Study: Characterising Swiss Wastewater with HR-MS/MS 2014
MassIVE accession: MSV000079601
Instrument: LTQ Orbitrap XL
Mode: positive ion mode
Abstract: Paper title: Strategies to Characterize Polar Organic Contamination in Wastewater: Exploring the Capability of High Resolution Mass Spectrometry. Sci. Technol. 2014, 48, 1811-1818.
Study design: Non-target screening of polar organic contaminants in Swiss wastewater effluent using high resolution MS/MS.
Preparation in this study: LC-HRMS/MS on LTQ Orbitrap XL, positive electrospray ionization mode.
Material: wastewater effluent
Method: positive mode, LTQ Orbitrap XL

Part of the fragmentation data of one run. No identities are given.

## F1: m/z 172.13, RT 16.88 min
mz,intensity
71.9817,238
72.8959,67
88.9346,600
89.9267,221
109.0348,39
125.9210,355
126.8861,102
127.9567,182
130.0166,366
138.9703,120
153.9301,896
154.9416,999
156.8985,96
157.8203,79

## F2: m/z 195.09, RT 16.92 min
mz,intensity
88.9512,195
96.8571,68
133.0319,384
135.0207,162
136.0896,49
136.8493,60
137.9473,698
148.9854,238
151.1130,73
152.9304,59
164.9799,51
167.1228,150
176.9281,999
177.9828,52

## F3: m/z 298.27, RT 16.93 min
mz,intensity
130.9845,72
221.9848,59
229.9885,55
238.1437,59
239.2071,47
241.9916,48
248.2019,50
252.0958,302
256.7417,70
262.1616,59
263.0399,465
265.8415,67
279.9459,999
281.0065,415

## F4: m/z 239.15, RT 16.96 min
mz,intensity
88.8724,142
133.0237,458
146.9061,129
150.9326,143
179.0527,77
182.1989,287
192.9794,306
195.0306,309
197.0448,203
203.1655,184
206.9159,490
210.0258,100
221.0148,999
221.9579,100

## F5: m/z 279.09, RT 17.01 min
mz,intensity
148.9128,572
200.8895,779
204.7884,999
223.1012,69
232.9955,58
246.9651,325
261.0450,106

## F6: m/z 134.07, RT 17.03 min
mz,intensity
71.9932,89
97.9005,35
100.9536,122
101.8951,999
116.0535,224

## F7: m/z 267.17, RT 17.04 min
mz,intensity
98.9281,107
118.9437,208
133.0546,322
161.0160,160
190.9918,135
209.1460,78
211.0003,620
220.9803,136
225.0115,207
231.0120,134
234.9016,146
237.1158,83
249.1502,999
250.1944,92

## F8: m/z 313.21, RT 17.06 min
mz,intensity
145.0131,164
148.8428,114
195.1443,175
198.9319,172
204.9247,123
225.1035,122
253.1695,126
254.9331,198
257.1595,288
269.1863,100
271.0441,352
280.9848,999
295.0571,714
296.1999,156

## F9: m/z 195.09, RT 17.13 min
mz,intensity
96.9287,100
106.8973,45
121.0182,64
132.9920,213
135.0827,125
137.0732,42
137.9992,636
148.9821,233
150.9932,49
153.0131,33
159.0770,41
167.1189,170
176.8982,999

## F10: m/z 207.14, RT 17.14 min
mz,intensity
88.8652,274
116.9987,87
128.9698,136
130.9475,495
133.0082,654
135.1768,75
142.9507,73
145.0801,408
146.9317,69
150.9372,953
161.0498,228
164.9863,232
174.8067,282
188.9326,999

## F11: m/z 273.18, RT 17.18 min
mz,intensity
148.9506,109
173.1087,47
175.0747,39
185.0136,73
201.0264,43
204.8582,127
214.9204,54
216.8162,31
227.1854,122
229.0211,47
230.9157,65
240.9425,126
245.0818,147
254.9343,999

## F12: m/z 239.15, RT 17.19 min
mz,intensity
88.9830,212
90.9407,209
133.0160,323
162.9545,91
178.9777,86
182.0141,362
183.0698,83
193.0079,182
194.9931,153
196.9147,134
203.0195,108
206.9802,495
208.9911,166
220.8703,999

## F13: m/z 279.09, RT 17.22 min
mz,intensity
133.0098,39
148.8711,717
175.0401,39
200.9093,943
204.8566,999
210.9158,41
223.0713,71
233.0448,58
243.0042,36
246.9778,390
261.0172,157

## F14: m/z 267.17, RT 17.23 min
mz,intensity
116.1369,77
118.9949,59
154.9234,306
204.9927,75
207.1020,85
209.0428,202
211.0119,519
221.2498,191
222.9871,64
224.9534,168
231.1182,62
235.0177,424
248.9688,999
250.2336,116

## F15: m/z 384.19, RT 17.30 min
mz,intensity
168.9901,40
176.9850,97
223.0178,99
227.1066,108
239.1025,34
240.2766,33
240.8955,999
271.8372,67
338.0696,72
366.2284,53
367.1758,149

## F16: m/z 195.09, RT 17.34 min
mz,intensity
88.8957,180
126.8514,52
132.9449,160
134.8958,39
137.0072,34
137.8208,328
149.0636,112
151.0552,93
151.8122,34
152.9064,51
154.0438,34
162.7996,999
167.1877,32
176.9839,591

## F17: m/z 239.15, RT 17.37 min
mz,intensity
88.8746,148
90.9314,72
121.0698,75
133.0041,251
170.9212,148
178.9822,70
181.9983,332
192.9267,151
195.1274,155
196.9392,146
203.0457,192
206.9295,278
221.0063,999
231.8144,66

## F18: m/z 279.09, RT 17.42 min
mz,intensity
148.8746,489
200.9000,999
204.8053,682
222.9115,79
233.0328,33
246.9237,277
260.9996,173

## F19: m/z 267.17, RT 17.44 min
mz,intensity
98.9437,227
154.9524,329
189.0370,163
189.9933,155
207.1071,107
208.9628,374
210.9104,532
220.9650,210
224.8496,119
230.9352,213
234.9822,364
236.9730,105
249.1684,999
250.1651,237

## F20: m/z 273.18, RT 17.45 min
mz,intensity
120.9904,42
148.9575,40
171.1579,52
174.9775,42
187.0208,48
189.1404,40
204.9320,194
214.8148,135
216.9145,45
227.0363,239
231.0302,52
240.9622,161
245.1240,40
255.1610,999

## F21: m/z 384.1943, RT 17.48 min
mz,intensity
165.1850,324
194.9930,185
241.0332,999
271.9659,405
316.0647,277
320.1618,259
323.7954,168
324.3191,217
337.7202,435
352.0752,991
362.1181,216
366.0244,644
367.1299,476
375.1480,266

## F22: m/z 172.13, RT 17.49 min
mz,intensity
88.9063,152
90.0085,71
125.8675,44
127.9227,31
139.8342,999
141.0968,34
153.8961,81
154.9622,332

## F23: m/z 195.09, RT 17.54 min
mz,intensity
88.9229,175
132.9164,244
135.0350,91
148.9970,195
151.0399,31
152.9906,48
159.1399,31
162.8250,999
176.9417,476

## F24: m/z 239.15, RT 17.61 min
mz,intensity
77.9739,136
88.9201,152
90.9707,95
133.0272,538
144.9483,86
178.7879,116
182.0408,303
183.0322,243
192.9432,143
195.0046,447
202.9480,148
206.9948,632
211.2241,160
221.0214,999

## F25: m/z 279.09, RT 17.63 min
mz,intensity
148.8523,751
200.9362,827
204.2081,125
204.8270,999
218.8958,44
223.0887,61
233.0605,64
246.9363,378
251.0106,44
261.0359,134

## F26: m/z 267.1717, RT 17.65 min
mz,intensity
137.1025,56
154.9742,109
181.9417,56
188.9891,60
191.1171,76
210.9979,448
218.9105,109
220.7755,199
222.9328,70
224.9941,67
234.9887,310
239.0993,74
249.0254,999
250.7755,73

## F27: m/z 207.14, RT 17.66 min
mz,intensity
73.0105,203
88.9290,301
116.8679,158
130.8740,446
133.0000,471
142.8896,72
144.9758,390
150.9670,999
160.8637,79
163.1010,74
164.9278,94
174.9344,478
179.1318,73
188.9330,567

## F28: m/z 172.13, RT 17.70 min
mz,intensity
71.9328,41
88.9152,78
89.9163,40
113.9578,32
127.8477,70
139.8187,999
154.0067,161
154.9999,251

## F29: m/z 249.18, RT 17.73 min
mz,intensity
173.0274,30
188.9902,107
191.0226,57
202.9031,51
205.0658,41
207.0293,51
216.8846,108
230.9919,999

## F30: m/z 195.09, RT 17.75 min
mz,intensity
82.9248,36
88.9532,235
96.9756,51
116.8611,60
133.0555,74
134.9483,182
137.0835,72
137.9074,879
148.9271,255
150.9915,65
152.9655,127
166.9579,35
174.8381,63
176.9537,999

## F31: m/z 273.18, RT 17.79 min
mz,intensity
159.0800,78
204.8700,309
209.0226,52
213.0407,229
214.9607,94
217.1206,64
227.1303,195
229.0798,85
231.2451,47
237.0648,43
240.9724,571
243.0981,122
245.2672,47
255.0603,999

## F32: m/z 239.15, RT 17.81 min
mz,intensity
89.0015,163
132.9945,638
147.0744,109
150.9244,122
182.0670,443
183.0825,129
193.0087,189
195.0202,366
196.9630,167
203.0725,140
206.9741,952
209.8790,114
221.0183,999
221.9711,132

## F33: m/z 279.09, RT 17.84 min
mz,intensity
148.8724,580
200.9382,665
204.7703,999
222.9880,34
233.1167,51
246.9660,309
261.0354,100

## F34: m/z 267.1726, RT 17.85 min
mz,intensity
98.8736,469
149.0234,71
154.8771,340
204.8425,108
207.1144,134
208.9662,246
210.8916,858
220.9840,245
224.9000,217
230.9715,188
235.0051,529
239.0139,90
249.1231,999
249.7848,107

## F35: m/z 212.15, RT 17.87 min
mz,intensity
82.9862,79
107.8476,63
118.9922,113
126.0594,252
155.8665,79
163.0188,103
166.0839,78
169.9840,714
176.0171,65
177.1605,63
179.9751,244
184.0846,129
194.0069,999
194.9957,386

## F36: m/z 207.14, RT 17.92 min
mz,intensity
72.9758,188
88.9227,254
90.8934,82
116.9984,136
128.9989,81
130.8987,530
132.9884,493
145.0714,255
147.0054,84
149.0555,123
150.9680,999
164.8918,86
179.0897,72
188.9214,623

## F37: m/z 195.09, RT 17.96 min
mz,intensity
80.8684,36
88.9005,179
96.9535,69
119.9342,44
121.1261,49
130.9091,37
132.9022,269
137.8914,659
149.0142,101
150.9953,139
153.1573,148
166.8711,68
176.9823,999
180.8158,37

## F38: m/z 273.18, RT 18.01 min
mz,intensity
109.0009,34
147.0677,32
161.1503,31
172.9347,62
192.9308,84
199.0895,46
204.9310,286
207.0262,40
213.1305,60
215.0973,110
227.0184,169
229.1223,65
240.9693,425
254.9786,999

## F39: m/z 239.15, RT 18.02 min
mz,intensity
71.9989,118
77.9370,149
90.9736,129
132.9913,441
179.0232,132
181.0863,164
182.0396,440
192.8158,202
195.1542,126
197.1222,223
203.0417,127
207.0659,673
220.9606,999
221.8830,110

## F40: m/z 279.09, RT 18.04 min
mz,intensity
148.8970,687
200.9218,999
222.9884,39
232.9771,72
246.9335,479
261.0931,124

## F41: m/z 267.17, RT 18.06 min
mz,intensity
98.9208,369
154.9501,310
183.1320,207
189.8851,157
191.0040,171
207.0639,124
209.0051,176
210.9660,750
221.0228,180
231.1577,145
234.9789,374
239.1068,155
249.1507,999
250.1416,197

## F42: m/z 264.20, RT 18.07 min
mz,intensity
163.0044,47
191.0509,45
200.0457,106
203.7793,48
207.1676,80
217.9337,62
219.0385,294
221.9438,517
231.7604,999
234.0156,59
235.9780,49
236.9346,51
246.0575,491
247.0462,351

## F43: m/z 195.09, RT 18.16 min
mz,intensity
89.0174,89
132.9543,86
137.9330,439
148.8721,80
150.9550,40
152.9430,40
162.8050,999
167.0876,82
176.9454,314
178.0290,36

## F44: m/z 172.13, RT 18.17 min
mz,intensity
69.0554,60
71.9018,70
88.9025,297
90.0040,108
108.9372,161
111.9039,56
116.1099,40
125.9813,75
127.1046,48
127.9164,179
141.0857,46
141.8985,97
153.8522,752
155.0112,999

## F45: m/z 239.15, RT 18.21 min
mz,intensity
132.9932,490
147.0305,104
165.0771,129
171.1736,106
182.0669,479
182.9743,158
193.0244,110
194.9904,198
196.1739,91
197.0639,197
203.1181,114
207.0479,560
211.0187,94
221.0127,999

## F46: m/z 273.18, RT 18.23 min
mz,intensity
128.9975,35
185.0823,65
187.0700,37
196.9633,41
204.9778,164
213.0423,31
214.9730,44
227.0287,159
228.9482,96
241.0104,232
244.7502,86
245.2560,35
255.0295,999

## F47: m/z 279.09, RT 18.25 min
mz,intensity
148.8527,672
200.8768,880
204.7804,999
219.0842,43
222.9170,49
233.0137,62
246.9410,430
261.0704,109

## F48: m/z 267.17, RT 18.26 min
mz,intensity
98.8850,183
154.9657,267
189.9374,109
193.0887,115
203.1793,134
207.0466,276
209.0780,98
210.9457,870
220.9294,202
231.0731,175
235.0576,267
239.0443,123
248.9115,999
249.9390,108

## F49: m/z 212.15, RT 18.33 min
mz,intensity
120.0769,93
123.9820,80
125.9636,332
133.8348,108
141.1554,72
141.9692,91
163.0114,178
166.0390,126
166.9443,135
170.0981,624
179.9290,720
183.9229,237
193.8998,999
195.0903,481

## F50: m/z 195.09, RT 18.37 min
mz,intensity
88.9765,129
96.9010,37
132.9828,96
135.0597,86
137.9258,325
148.8770,124
150.9977,52
153.0237,62
162.8321,999
166.8899,31
176.9437,300

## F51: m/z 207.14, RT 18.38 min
mz,intensity
72.9765,316
88.9130,562
117.0252,169
128.9479,184
130.9783,573
132.8490,604
145.0326,559
150.9661,999
160.9781,204
162.9564,188
165.0658,195
174.9403,619
178.9303,205
189.0020,801

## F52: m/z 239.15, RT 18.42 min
mz,intensity
90.8747,52
133.0199,291
175.1013,65
176.8801,77
181.9346,180
183.0614,61
188.9421,50
193.0728,47
194.9750,193
196.9343,213
202.9011,58
206.8808,411
211.1394,73
220.9784,999

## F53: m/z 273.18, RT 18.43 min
mz,intensity
90.9511,116
159.0682,39
173.0115,60
189.1200,69
196.9982,49
200.9124,51
204.8506,227
213.0062,61
216.0084,46
227.0042,115
229.0877,68
241.2036,199
255.0239,999
256.1723,74

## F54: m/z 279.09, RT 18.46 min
mz,intensity
148.8501,661
200.8877,999
204.7776,950
222.9054,51
232.9402,81
246.9905,379
260.9108,77

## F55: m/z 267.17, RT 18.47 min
mz,intensity
98.9155,165
154.8361,188
182.1154,67
207.0386,109
210.9792,572
218.9145,64
220.9574,115
224.8045,107
231.0735,97
234.8564,405
237.0324,70
239.1993,60
249.0973,999
249.8501,132

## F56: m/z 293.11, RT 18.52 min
mz,intensity
90.9033,999
160.0043,351
163.1162,148
201.0794,730
223.0041,172
224.8221,220
230.8832,544
233.0544,440
235.1335,257
243.2982,157
247.0597,662
249.1226,250
261.0970,644
274.9981,892

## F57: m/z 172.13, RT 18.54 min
mz,intensity
71.9811,35
89.0329,83
89.9488,86
139.8184,999
143.9185,34
153.9296,124
154.8880,132

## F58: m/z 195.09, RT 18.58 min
mz,intensity
89.0025,176
126.9951,43
132.9902,283
135.0786,139
135.8950,40
136.8802,47
137.9106,842
149.0196,126
150.9971,80
153.0704,42
162.1221,131
166.8721,81
176.9757,999
180.9039,38

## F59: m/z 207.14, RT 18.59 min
mz,intensity
73.0303,194
88.9458,341
117.0286,75
129.0342,118
130.9199,351
132.9365,531
144.9610,356
150.9329,999
160.9557,126
162.8758,102
165.0176,100
174.8290,547
179.0769,134
189.0402,581

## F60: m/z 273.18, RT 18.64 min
mz,intensity
90.9227,64
121.0107,59
185.0796,77
199.0247,75
200.8379,69
203.0419,67
204.7996,389
210.9699,80
215.0093,131
225.1181,66
226.7603,356
240.9230,95
245.2122,58
255.0195,999

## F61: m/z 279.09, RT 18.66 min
mz,intensity
148.8561,579
200.9091,939
204.8188,999
219.0848,31
222.9690,81
232.9732,63
246.9987,303
260.9809,115

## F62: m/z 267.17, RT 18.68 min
mz,intensity
98.8735,182
124.9577,94
154.9402,320
181.1262,90
206.9940,261
210.9201,698
220.9149,304
225.0583,129
231.0701,408
234.9218,679
238.9395,103
249.0780,999
249.9953,126
250.7778,176

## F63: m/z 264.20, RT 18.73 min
mz,intensity
88.8681,35
124.9476,45
166.0393,36
176.0894,34
190.9935,133
198.9907,81
199.9927,120
217.8946,62
219.1404,366
222.0773,432
231.8511,999
246.0438,531
247.1889,125
249.7923,70

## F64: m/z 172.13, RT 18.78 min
mz,intensity
72.0321,165
89.0146,374
89.8935,481
92.9424,45
94.8726,43
108.8915,70
113.1216,63
113.9002,131
125.9854,146
127.9851,298
129.0253,55
144.0040,50
153.9514,406
154.9456,999

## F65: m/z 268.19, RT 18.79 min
mz,intensity
116.0105,179
135.8913,121
159.0849,113
161.8701,145
181.8127,121
194.9332,170
212.0648,657
225.8185,296
232.1308,356
235.9205,905
240.0531,239
250.0519,999
251.1120,693
253.9220,135

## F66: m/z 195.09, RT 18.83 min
mz,intensity
88.9078,268
96.8781,100
106.9308,78
126.9624,55
130.9031,48
132.9701,357
135.0273,187
137.9931,999
149.0940,98
151.0671,56
153.0204,148
166.9602,51
176.9107,899
177.9134,55

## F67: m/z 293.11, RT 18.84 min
mz,intensity
90.8806,999
162.9631,150
167.0328,213
201.0802,329
218.9753,229
230.8967,324
233.0816,169
234.8449,191
247.0107,613
248.8622,218
261.0800,679
264.7736,268
274.9309,648
275.7907,252

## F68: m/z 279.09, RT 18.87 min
mz,intensity
148.8733,627
200.9547,784
204.8068,999
223.0829,38
232.9111,66
246.9893,370
261.0963,80

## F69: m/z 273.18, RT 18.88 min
mz,intensity
90.8713,88
95.0283,43
152.8377,50
182.9972,92
203.0135,75
212.9831,56
214.9721,72
226.9297,322
231.1816,85
240.8764,381
243.0541,65
244.9741,65
255.1330,999
257.0035,69

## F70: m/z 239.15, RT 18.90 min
mz,intensity
88.9673,239
90.8851,254
132.9828,379
164.9737,185
170.8800,109
179.1212,171
181.9921,246
192.9322,149
195.1040,182
203.1026,161
206.8589,904
209.9430,87
211.1381,97
221.0252,999

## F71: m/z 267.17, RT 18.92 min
mz,intensity
98.9025,304
154.9227,267
189.0780,137
193.1154,474
205.0803,162
207.0647,149
209.0742,148
210.9551,375
220.9386,348
225.1103,270
231.2279,290
235.0591,574
248.9991,999
249.8815,156

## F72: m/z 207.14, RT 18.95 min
mz,intensity
71.9508,100
72.9835,155
88.9243,430
108.9889,66
116.8940,103
131.0515,328
132.9795,439
137.0588,89
144.9685,369
151.0522,999
160.9469,91
164.8668,127
174.8092,355
188.9959,677

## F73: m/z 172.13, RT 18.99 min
mz,intensity
88.9248,96
89.9243,55
114.0107,30
125.8713,33
127.9888,79
139.8840,999
153.9096,115
154.9610,226

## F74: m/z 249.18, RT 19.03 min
mz,intensity
164.8859,34
174.9637,42
188.9791,105
191.0490,35
193.0000,41
203.0319,69
205.0579,45
206.9610,41
216.7955,157
231.0177,999

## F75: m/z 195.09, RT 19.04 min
mz,intensity
88.9373,75
96.9474,40
132.9350,143
134.9102,45
138.0311,253
148.8688,91
151.1444,59
162.2035,31
162.8078,999
176.9315,241

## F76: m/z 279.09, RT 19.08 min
mz,intensity
148.8432,645
200.8961,999
204.7699,988
219.1168,35
222.9531,56
233.0116,86
246.9431,527
261.0473,173

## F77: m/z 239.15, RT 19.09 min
mz,intensity
89.0241,208
90.9911,104
133.0113,365
140.1006,96
152.8527,104
177.0401,109
182.1473,294
192.9556,139
194.9964,264
196.0671,158
197.0738,189
207.0377,798
210.9521,83
220.9746,999

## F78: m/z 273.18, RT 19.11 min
mz,intensity
160.7990,47
172.9071,76
196.9076,43
204.9312,306
213.0393,110
215.0696,244
216.8022,40
227.0460,332
230.9929,53
237.0892,39
241.0665,262
243.1377,43
244.9852,95
255.0550,999

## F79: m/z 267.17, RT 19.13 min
mz,intensity
98.9297,280
132.9340,83
154.9217,185
169.0540,85
188.9103,103
189.8694,178
207.0638,214
209.0413,131
210.9236,627
220.9796,327
234.9560,512
237.0248,179
249.0191,999
249.9287,137

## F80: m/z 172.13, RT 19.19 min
mz,intensity
88.9182,119
89.9718,64
114.0421,76
126.0075,46
127.9094,48
139.8311,999
153.9613,140
154.8829,166

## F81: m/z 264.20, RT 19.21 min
mz,intensity
138.0059,59
176.9560,66
191.1218,253
200.0620,145
204.0324,58
207.1927,98
208.0126,179
219.1016,682
222.1023,628
231.1702,197
236.1392,180
246.0426,999
247.0149,321
249.1612,106

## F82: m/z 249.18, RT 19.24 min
mz,intensity
151.0014,32
160.9342,30
173.0764,32
174.9516,49
187.1279,46
189.0730,116
191.0415,40
202.9702,58
205.0630,37
207.0404,39
213.0699,33
216.8049,171
231.0035,999

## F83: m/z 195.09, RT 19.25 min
mz,intensity
89.0204,308
106.9360,55
127.1252,32
132.9910,317
134.9783,61
137.9616,999
138.9820,44
145.0784,49
148.9962,253
151.0993,41
159.1134,78
167.0495,45
177.0244,818
179.9301,33

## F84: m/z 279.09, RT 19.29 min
mz,intensity
148.8516,640
200.9159,846
204.7866,999
223.0369,47
233.0490,65
246.9247,396
261.0584,84

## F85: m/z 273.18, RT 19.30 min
mz,intensity
163.0826,44
181.1331,38
200.9595,62
203.0800,74
204.9258,190
208.9213,67
214.9731,116
225.0813,52
227.0618,423
231.2174,49
240.9916,392
243.0897,75
245.0337,57
255.0189,999

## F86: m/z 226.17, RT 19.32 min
mz,intensity
104.9235,98
135.0726,151
138.0593,56
142.0469,93
163.8121,238
166.1123,155
170.1235,999
172.8036,162
179.9516,332
183.9454,899
193.9071,294
195.9854,207
208.1383,745
209.0305,420

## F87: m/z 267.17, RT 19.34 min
mz,intensity
98.9308,264
120.8555,65
154.9240,333
165.1229,77
193.0005,98
209.1069,67
211.0272,331
220.9014,270
224.0572,70
225.0401,94
231.0786,67
235.0121,500
249.0157,999
250.0904,78

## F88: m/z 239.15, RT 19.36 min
mz,intensity
88.9748,195
90.9589,116
133.0726,471
151.1515,136
164.9429,95
182.0498,311
191.0250,92
193.0503,363
194.9564,232
197.0916,133
202.9573,170
206.9795,846
211.2271,213
220.9018,999

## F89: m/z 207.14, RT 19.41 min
mz,intensity
73.0093,124
88.8809,382
106.8937,92
116.9211,146
130.8888,445
132.9776,730
144.8349,504
149.0118,107
150.9050,999
160.8965,155
162.9361,72
164.9600,99
174.7993,619
189.0038,379

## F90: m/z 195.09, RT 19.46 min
mz,intensity
88.9508,214
97.0172,67
130.9212,47
132.8851,210
134.9431,83
137.8721,962
139.0802,59
149.0401,286
150.8977,156
152.9788,86
166.8587,49
177.0301,999
177.9727,46
180.8071,48

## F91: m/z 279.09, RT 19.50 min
mz,intensity
148.8459,580
200.8808,811
204.8244,999
218.9913,37
222.8538,34
232.9122,115
246.9724,374
261.0713,99
